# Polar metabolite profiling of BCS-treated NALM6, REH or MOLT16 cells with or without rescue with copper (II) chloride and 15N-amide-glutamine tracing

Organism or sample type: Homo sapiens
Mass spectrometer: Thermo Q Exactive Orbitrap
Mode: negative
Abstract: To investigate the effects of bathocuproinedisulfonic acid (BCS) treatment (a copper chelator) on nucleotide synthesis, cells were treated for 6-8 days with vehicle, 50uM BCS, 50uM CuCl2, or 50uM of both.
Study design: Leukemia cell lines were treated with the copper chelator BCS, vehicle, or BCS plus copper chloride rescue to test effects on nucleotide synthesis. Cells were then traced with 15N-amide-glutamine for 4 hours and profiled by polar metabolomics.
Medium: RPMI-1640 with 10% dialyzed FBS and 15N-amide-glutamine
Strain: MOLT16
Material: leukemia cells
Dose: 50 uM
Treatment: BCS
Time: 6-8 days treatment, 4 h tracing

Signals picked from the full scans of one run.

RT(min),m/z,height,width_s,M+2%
10.44,424.042,3.8e6,4,-
10.44,406.032,3.5e6,4,-
10.44,417.053,2.7e6,6,-
10.44,426.955,2.6e6,7,-
10.44,399.042,2.5e6,6,-
10.44,208.019,2.5e6,4,-
10.49,189.022,3.1e6,6,-
10.52,425.039,1.6e7,9,-
10.52,427.054,9.8e6,7,-
10.52,424.043,4.3e6,9,-
10.57,394.966,2.4e7,179,-
10.57,407.028,1.5e7,9,-
10.57,423.023,1.2e7,9,-
10.57,415.037,6.6e6,7,2
10.57,422.027,3.5e6,9,-
10.57,426.955,2.5e6,15,-
10.57,426.042,2.4e6,7,-
10.59,245.972,2.9e6,12,5
10.59,207.016,4.5e7,16,2
10.59,163.026,4.2e7,18,-
10.59,87.009,1.5e7,6,-
10.69,302.052,2.2e6,15,-
10.74,105.020,1.4e7,15,-
10.74,87.009,5.7e6,6,-
10.76,395.027,4.1e6,11,-
10.82,179.057,1.4e7,15,-
10.82,377.018,4.1e6,13,-
10.82,363.002,2.5e6,6,4
10.86,105.020,1.9e7,9,-
10.86,94.981,1.4e7,15,-
10.86,133.016,1.3e7,12,1
10.86,177.005,4.0e6,15,-
10.89,173.010,6.7e6,15,-
10.91,365.037,2.9e6,12,4
10.94,395.969,3.8e6,167,-
10.96,393.013,5.6e6,9,4
11.09,423.024,1.4e8,23,4
11.09,527.959,7.4e6,17,-
11.09,456.994,2.9e6,17,-
11.11,505.989,1.7e7,15,-
11.11,135.032,3.2e8,21,1
11.11,207.016,7.8e7,19,2
11.11,422.028,3.5e7,23,-
11.11,263.476,7.1e6,15,-
11.11,565.049,6.4e6,13,7
11.11,735.981,3.1e6,15,-
11.14,415.038,4.6e6,22,-
11.26,94.981,7.0e6,6,-
11.26,437.019,3.3e6,41,-
11.33,132.032,9.4e6,12,-
11.36,175.037,5.6e6,12,2
11.55,422.039,3.4e6,22,-
11.58,119.000,1.1e7,16,1
11.58,335.007,5.8e6,11,3
11.60,128.001,2.3e6,48,-
11.62,404.029,2.3e6,21,-
11.75,425.039,1.1e7,10,-
11.75,424.043,2.8e6,10,-
11.78,313.005,3.1e6,36,-
11.80,165.042,7.5e7,15,1
11.80,209.031,3.9e7,15,2
11.82,427.055,1.1e7,9,4
11.82,426.058,3.0e6,9,-
11.83,88.988,1.3e7,4,-
11.90,88.988,5.1e7,6,-
11.90,307.012,6.6e6,9,3
11.93,175.026,3.5e7,6,1
11.93,424.055,2.3e6,15,-
11.95,220.941,4.5e6,11,4
11.98,88.988,5.1e7,8,1
12.13,205.000,8.3e6,15,2
12.18,482.963,5.0e6,16,-
12.20,504.932,2.3e6,15,17
12.28,94.981,6.4e6,24,-
12.30,154.016,5.0e6,15,-
12.36,191.021,2.8e6,27,-
12.38,207.016,4.7e6,15,2
12.38,338.990,3.2e6,20,-
12.41,163.026,2.6e6,17,-
12.48,94.981,6.2e6,11,-
12.63,304.079,3.3e6,12,-
12.71,110.993,2.4e6,9,-
12.76,197.988,2.7e8,18,4
12.76,152.991,7.6e6,18,7
12.76,122.993,3.6e6,17,23
12.76,116.985,3.2e6,18,-
12.78,153.998,7.2e7,18,5
12.78,124.000,1.1e7,18,5
12.78,106.997,5.0e6,18,8
12.81,213.983,3.4e6,17,5
12.93,94.981,6.4e6,18,-
13.11,116.985,2.5e7,26,-
13.14,94.981,6.2e6,5,-
13.24,361.042,3.4e6,17,3
13.39,189.006,7.9e6,15,1
13.39,94.981,5.8e6,6,-
13.47,347.027,3.6e6,17,-
13.47,198.006,2.6e6,44,-
13.49,94.981,6.0e6,8,-
13.70,127.005,3.5e6,17,-
13.85,94.981,5.7e6,14,-
13.93,94.981,5.6e6,6,-
14.06,94.981,5.8e6,9,-
14.06,289.021,4.7e6,15,2
14.18,94.981,5.5e6,8,-
14.34,94.981,5.3e6,6,-
14.59,94.981,5.8e6,11,-
14.64,173.106,6.4e6,23,-
15.12,94.981,5.5e6,9,-
15.53,94.981,5.4e6,6,-
15.64,94.981,5.4e6,6,-
15.84,410.961,5.6e6,20,8
15.92,94.981,5.3e6,14,-
16.00,94.981,5.5e6,11,-
16.43,94.981,5.1e6,6,-
16.48,94.981,5.4e6,19,-
16.85,94.981,5.2e6,11,-
17.05,94.981,5.1e6,9,-
17.26,94.981,5.0e6,12,-
17.39,94.981,5.0e6,5,-
17.49,94.981,5.2e6,9,-
17.75,94.981,5.1e6,9,-
17.90,94.981,5.1e6,8,-
18.08,94.981,5.0e6,9,-
18.29,94.981,4.9e6,11,-
18.90,94.981,5.7e6,15,-
19.07,100.986,1.6e7,17,-
19.10,80.012,2.8e6,13,-
19.11,401.872,4.0e6,22,-
19.12,162.962,1.3e8,30,-
19.12,228.933,1.3e8,28,1
19.12,294.904,7.6e7,26,2
19.12,188.941,5.6e7,30,1
19.12,440.861,3.3e7,23,-
19.12,718.762,7.0e6,23,-
19.12,94.981,5.1e6,9,-
19.12,202.954,3.3e6,30,-
19.12,184.969,3.0e6,36,-
19.12,144.977,2.6e6,39,-
19.12,453.851,2.2e6,19,-
19.14,367.883,2.4e7,20,-
19.14,506.833,1.9e7,23,-
19.14,612.798,1.7e7,22,-
19.14,546.826,1.1e7,22,-
19.14,665.780,4.6e6,20,-
19.14,685.776,4.1e6,24,-
19.14,312.915,2.8e6,26,-
19.14,400.869,8.7e7,23,-
19.14,334.897,8.4e7,26,-
19.14,122.969,5.2e7,35,-
19.14,268.925,3.4e7,26,2
19.14,347.886,2.7e7,21,-
19.14,166.959,1.7e7,35,-
19.14,824.727,1.2e7,22,-
19.14,559.815,5.3e6,19,-
19.14,145.985,3.6e6,33,-
19.14,269.959,3.3e6,23,-
19.14,579.812,3.3e6,22,-
19.14,140.980,3.2e6,38,-
19.14,206.951,2.9e6,30,-
19.16,314.901,3.1e6,22,-
19.17,930.691,5.7e6,23,-
19.17,632.794,4.6e6,22,-
19.17,738.758,3.6e6,22,-
19.17,771.744,3.1e6,20,-
19.17,348.388,2.5e6,21,-
19.17,204.972,2.4e6,30,-
19.17,791.740,2.4e6,26,-
19.51,94.981,5.4e6,16,-
19.73,94.981,5.0e6,6,-
19.78,244.906,2.3e6,17,-
19.83,94.981,4.8e6,5,-
